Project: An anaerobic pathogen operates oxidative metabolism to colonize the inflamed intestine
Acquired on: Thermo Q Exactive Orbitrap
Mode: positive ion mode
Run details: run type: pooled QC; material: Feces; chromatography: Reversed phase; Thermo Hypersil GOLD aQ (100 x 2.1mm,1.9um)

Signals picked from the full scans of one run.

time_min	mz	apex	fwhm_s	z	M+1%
1.13	361.1821	2.7e6	2	-	-
1.13	136.0619	1.9e6	2	-	-
1.13	158.0924	1.4e6	2	-	-
1.13	285.1080	1.1e6	3	-	-
1.13	269.1607	1.1e6	3	-	-
1.13	360.1036	9.5e5	5	-	-
1.13	435.1357	7.8e5	4	-	-
1.13	184.0718	5.4e6	3	1	8
1.13	407.1407	2.1e6	5	-	-
1.13	184.0605	1.8e6	4	-	-
1.13	268.1039	1.5e6	2	-	-
1.13	336.1399	1.4e6	3	-	-
1.13	370.1357	1.2e6	3	-	-
1.13	344.1556	9.3e5	5	-	-
1.13	506.1727	7.8e5	6	-	-
1.14	128.0706	7.1e6	3	1	7
1.14	332.1563	5.9e6	2	1	12
1.14	187.1078	5.5e6	2	-	-
1.14	391.1457	2.6e6	8	1	19
1.14	264.0713	2.5e6	7	-	-
1.14	305.1343	2.5e6	5	-	-
1.14	259.1037	1.9e6	4	-	-
1.14	323.1812	1.1e6	2	-	-
1.14	95.0606	1.1e6	2	-	-
1.14	312.0825	8.4e5	3	-	-
1.14	345.1040	7.8e5	4	-	-
1.14	123.0552	7.4e6	2	1	7
1.14	307.1498	4.6e6	3	1	16
1.14	142.0693	2.9e6	2	-	-
1.14	228.0978	2.0e6	3	-	-
1.14	333.1403	1.6e6	8	-	-
1.14	252.1707	1.6e6	2	-	-
1.14	296.0989	1.2e6	3	-	-
1.14	222.0874	9.2e5	3	-	-
1.14	125.0709	7.8e5	2	-	-
1.15	260.1969	7.3e6	4	-	-
1.15	130.6021	5.4e6	4	-	-
1.15	245.0768	3.5e6	3	1	11
1.15	246.1812	2.6e6	2	1	12
1.15	284.0989	1.2e6	2	-	-
1.15	282.1194	7.9e5	3	-	-
1.15	217.1296	4.4e6	3	1	11
1.15	174.0874	4.0e6	2	-	-
1.15	206.1024	2.2e6	6	-	-
1.15	374.2032	1.2e6	2	-	-
1.15	520.1882	1.1e6	3	-	-
1.15	368.1554	1.0e6	3	-	-
1.15	455.1882	8.1e5	2	-	-
1.15	228.1456	7.9e5	2	-	-
1.15	277.1394	4.7e6	2	1	11
1.15	292.1026	3.6e6	4	1	12
1.15	246.1449	2.3e6	2	-	-
1.15	173.1286	1.6e6	2	-	-
1.15	331.1246	1.2e6	6	-	-
1.15	217.1548	1.2e6	2	-	-
1.15	105.0679	8.3e5	2	-	-
1.16	186.0874	6.8e6	4	1	7
1.16	306.1295	3.8e6	2	1	13
1.16	260.1605	3.8e6	2	1	13
1.16	144.6052	3.0e6	2	-	-
1.16	348.1764	3.0e6	3	1	14
1.16	255.1339	2.6e6	2	1	18
1.16	386.1656	1.6e6	3	-	-
1.16	86.0968	1.4e6	4	-	-
1.16	405.1616	1.1e6	3	-	-
1.16	317.1455	1.1e6	3	-	-
1.16	158.0813	8.6e5	9	-	-
1.16	282.0641	8.6e5	3	-	-
1.16	146.0925	8.4e6	2	1	6
1.16	392.1298	6.8e6	2	1	15
1.16	288.2029	4.0e6	2	1	13
1.16	264.1077	2.9e6	3	1	14
1.16	230.1136	2.9e6	2	1	11
1.16	421.1563	2.3e6	2	1	17
1.16	364.1349	2.1e6	3	1	19
1.16	331.1610	1.9e6	4	-	-
1.16	446.1517	1.8e6	2	-	-
1.16	102.0915	1.8e6	4	-	-
1.16	356.1550	1.6e6	8	-	-
1.16	363.1508	1.6e6	3	-	-
1.16	308.1702	1.5e6	2	-	-
1.16	203.1392	1.4e6	2	-	-
1.16	302.1346	1.4e6	2	-	-
1.16	478.1778	1.4e6	2	-	-
1.16	359.1923	1.4e6	2	-	-
1.16	345.1767	1.2e6	2	-	-
1.16	449.1513	1.2e6	3	-	-
1.16	274.1872	1.1e6	2	-	-
1.16	385.1239	1.1e6	2	-	-
1.16	462.1827	1.0e6	3	-	-
1.16	393.1613	1.0e6	3	-	-
1.16	180.0999	1.0e6	2	-	-
1.16	347.1560	1.0e6	3	-	-
1.16	378.1505	8.7e5	3	-	-
1.17	334.1243	7.7e6	2	1	13
1.17	219.1340	4.6e6	2	1	10
1.17	203.1027	3.1e6	2	-	-
1.17	274.1032	2.9e6	2	1	14
1.17	507.1571	2.5e6	2	1	29
1.17	233.1132	2.4e6	4	1	11
1.17	290.1345	2.0e6	3	-	-
1.17	275.1236	1.9e6	3	-	-
1.17	244.1292	1.2e6	3	-	-
1.17	186.1125	1.2e6	3	-	-
1.17	303.1549	1.1e6	3	-	-
1.17	224.1393	1.1e6	3	-	-
1.17	190.1186	1.1e6	2	-	-
1.17	261.1445	1.0e6	2	-	-
1.17	166.1207	9.3e5	2	-	-
1.17	275.1349	8.4e5	6	-	-
1.17	338.0746	8.2e5	2	-	-
1.17	80.1313	8.3e6	1	1	7
1.17	173.0922	5.5e6	2	1	7
1.17	130.0975	5.3e6	2	-	-
1.17	301.1505	2.8e6	3	1	12
1.17	155.0815	1.1e6	2	-	-
1.17	188.1156	7.8e5	3	-	-
1.18	162.0761	4.4e6	3	1	6
1.18	145.1336	4.1e6	2	1	7
1.18	156.0655	4.1e6	3	-	-
1.18	125.1302	1.5e6	2	-	-
1.18	302.0981	1.1e6	7	-	-
1.18	273.1193	1.0e6	3	-	-
1.18	192.1595	8.3e5	3	-	-
1.18	128.0818	8.2e5	4	-	-
1.18	280.1390	2.0e6	3	1	13
1.18	375.1509	9.7e5	3	-	-
1.18	247.1288	4.3e6	2	1	12
1.18	190.1074	3.9e6	5	1	9
1.18	73.0841	1.5e6	2	-	-
1.19	204.1231	4.9e6	3	1	11
1.19	231.0976	2.1e6	3	-	-
1.19	231.1340	1.0e6	3	-	-
1.20	215.1391	9.7e5	3	-	-
1.20	256.0927	2.3e6	2	1	10
1.22	188.0918	2.9e6	6	1	9
1.22	254.1247	1.2e6	4	1	13
1.22	138.0492	1.1e6	4	-	-
1.22	124.0393	7.5e6	1	-	-
1.24	259.1288	3.6e6	3	1	13
1.24	274.0920	3.1e6	4	1	10
1.25	230.1581	1.3e6	6	-	-
1.25	176.0554	8.6e5	4	-	-
1.26	132.1132	6.0e6	4	-	-
1.26	208.0639	2.5e6	4	1	8
1.27	210.0609	8.0e5	3	-	-
1.28	160.0605	5.6e6	3	1	7
1.28	140.0343	9.9e5	8	-	-
1.30	130.0863	4.5e6	1	-	-
1.30	168.0656	2.3e6	13	-	-
1.31	303.1186	4.1e6	3	1	15
1.31	113.9636	8.6e5	14	-	-
1.32	133.0318	2.0e6	3	1	7
1.32	80.1313	1.6e6	3	-	-
1.32	98.5122	9.9e5	12	-	-
1.33	130.0863	5.2e6	3	-	-
1.33	393.2858	1.0e6	3	1	20
1.34	222.6557	1.2e6	3	2	26
1.35	141.9587	8.0e5	12	-	-
1.35	392.1298	2.4e6	4	-	-
1.36	173.0922	1.6e6	4	1	7
1.37	361.1716	7.6e6	2	1	15
1.37	303.1550	1.3e6	2	1	16
1.37	282.1196	2.9e6	2	1	15
1.37	274.1032	1.3e6	4	-	-
1.37	417.1866	1.2e6	2	-	-
1.37	284.0989	9.3e5	2	-	-
1.38	158.1176	1.1e6	2	-	-
1.38	105.0679	4.1e6	2	-	-
1.38	365.1389	1.6e6	2	1	15
1.38	128.0706	1.5e6	3	-	-
1.39	321.1292	4.6e6	2	1	11
1.39	334.1243	3.2e6	2	1	14
1.39	190.1187	1.4e6	2	-	-
1.39	259.1037	8.4e5	2	-	-
1.39	421.1564	7.8e5	2	-	-
1.39	264.1343	1.9e6	2	-	-
1.40	288.2030	7.5e6	2	1	12
1.40	144.6053	6.2e6	2	-	-
1.40	173.1286	2.3e6	2	2	13
1.40	192.1596	1.7e6	2	-	-
1.40	280.1391	9.6e5	3	-	-
1.40	166.0725	4.7e6	2	-	-
1.40	175.1191	4.0e6	2	-	-
1.40	180.1000	2.5e6	2	-	-
1.40	102.0915	2.2e6	2	-	-
1.40	290.1346	1.7e6	3	-	-
1.40	294.6894	1.6e6	2	-	-
1.40	243.1453	1.3e6	2	-	-
1.40	271.1526	1.3e6	2	-	-
1.40	272.6580	1.2e6	3	-	-
1.40	370.1972	1.1e6	2	-	-
1.40	338.0745	1.0e6	2	-	-
1.40	507.1571	9.5e5	3	-	-
1.40	196.7955	8.5e5	2	-	-
1.40	301.1506	8.4e6	2	1	14
1.40	194.6315	6.5e6	2	2	18
1.40	195.1235	5.2e6	2	2	18
1.40	188.1157	3.5e6	2	2	17
1.40	155.0816	3.0e6	3	-	-
